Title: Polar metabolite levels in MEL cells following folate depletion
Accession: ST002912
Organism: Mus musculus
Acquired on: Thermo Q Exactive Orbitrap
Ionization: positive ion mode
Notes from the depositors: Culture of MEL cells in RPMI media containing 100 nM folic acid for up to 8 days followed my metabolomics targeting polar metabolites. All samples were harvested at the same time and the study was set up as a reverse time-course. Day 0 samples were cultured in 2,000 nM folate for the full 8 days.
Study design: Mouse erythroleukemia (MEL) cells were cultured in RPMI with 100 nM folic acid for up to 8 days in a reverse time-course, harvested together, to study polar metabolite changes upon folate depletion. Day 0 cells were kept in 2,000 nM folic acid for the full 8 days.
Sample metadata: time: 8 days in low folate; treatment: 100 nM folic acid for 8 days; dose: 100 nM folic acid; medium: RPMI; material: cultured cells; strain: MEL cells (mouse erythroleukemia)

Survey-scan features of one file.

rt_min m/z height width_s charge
19.35 697.820 1.0e5 6 -
19.35 166.975 9.5e4 16 -
19.35 644.840 9.4e4 6 -
19.35 226.904 7.0e4 7 -
19.35 414.374 6.4e4 4 -
19.35 352.899 6.2e4 14 -
19.35 274.789 5.5e4 10 -
19.35 253.923 5.4e4 11 -
19.36 422.885 5.7e4 6 -
19.38 162.953 2.0e5 16 -
19.38 655.329 1.2e5 7 -
19.38 550.815 1.1e5 10 -
19.38 84.964 1.0e5 10 -
19.38 540.348 7.5e4 7 -
19.38 332.868 6.4e4 7 -
19.38 485.898 6.1e4 4 -
19.38 296.050 5.2e4 4 -
19.40 378.879 2.9e5 27 -
19.40 700.766 8.0e4 6 -
19.40 316.188 7.9e4 9 -
19.42 217.104 7.6e4 13 -
19.45 180.964 2.7e5 34 -
19.45 129.002 1.2e5 4 -
19.45 112.112 5.5e4 26 -
19.45 214.180 5.5e4 23 -
19.47 128.949 6.3e5 7 -
19.47 484.895 4.5e5 46 -
19.47 226.936 2.3e5 49 -
19.47 244.190 7.9e4 29 -
19.49 206.943 2.5e5 26 -
19.49 120.972 1.2e5 20 -
19.49 128.963 8.4e4 6 -
19.49 175.119 6.4e4 15 -
19.49 100.112 5.7e4 6 -
19.52 128.949 4.3e5 7 -
19.52 568.784 2.1e5 10 -
19.52 546.803 1.2e5 10 -
19.52 608.802 1.1e5 10 -
19.52 136.950 1.1e5 14 -
19.52 674.748 9.2e4 10 -
19.52 692.783 9.1e4 9 -
19.52 714.766 8.4e4 10 -
19.52 608.776 7.6e4 13 -
19.52 122.006 6.6e4 15 -
19.52 798.747 5.6e4 7 -
19.52 480.856 1.9e5 11 1
19.54 312.892 5.4e5 12 -
19.54 462.820 4.4e5 12 1
19.54 440.838 2.6e5 10 -
19.54 502.838 2.1e5 9 -
19.54 502.812 2.0e5 10 -
19.54 564.838 1.5e5 9 -
19.54 524.820 1.4e5 9 -
19.54 586.821 1.1e5 10 -
19.54 630.784 1.1e5 9 -
19.54 648.821 1.0e5 10 -
19.54 732.802 6.2e4 9 -
19.54 336.871 6.1e4 10 -
19.54 458.874 5.3e4 9 -
19.55 396.848 6.0e5 12 1
19.57 396.874 2.5e5 10 -
19.57 542.857 2.0e5 11 1
19.57 670.803 1.0e5 10 -
19.57 652.766 8.4e4 9 -
19.57 358.853 6.7e4 13 -
19.57 314.889 5.6e4 6 -
19.57 418.856 3.4e5 12 1
19.57 268.902 1.8e5 12 -
19.57 292.882 1.2e5 10 -
19.59 224.912 2.4e5 13 -
19.59 228.909 1.8e5 13 -
19.59 584.758 1.1e5 7 -
19.59 374.892 8.4e4 11 -
19.59 500.869 8.1e4 10 -
19.59 200.164 5.6e4 20 -
19.60 478.794 2.2e5 7 1
19.60 456.812 1.3e5 6 -
19.62 412.822 3.2e5 7 1
19.62 434.830 1.8e5 7 -
19.62 222.917 1.2e5 12 -
19.62 518.787 1.1e5 7 -
19.62 290.910 8.6e4 13 -
19.62 580.812 8.3e4 7 -
19.62 518.812 8.0e4 6 -
19.62 196.938 7.1e4 12 -
19.62 540.794 7.1e4 6 -
19.62 602.793 5.9e4 9 -
19.62 624.775 5.8e4 6 -
19.62 150.112 5.5e4 20 -
19.64 350.848 5.3e5 9 1
19.64 372.829 4.8e5 8 1
19.64 328.866 3.9e5 10 -
19.64 428.796 2.2e5 7 -
19.64 494.768 1.8e5 6 -
19.64 558.831 1.6e5 7 -
19.64 412.848 1.4e5 9 -
19.64 472.786 1.0e5 7 -
19.64 496.830 1.0e5 8 -
19.64 243.980 1.0e5 47 -
19.64 284.876 9.1e4 9 -
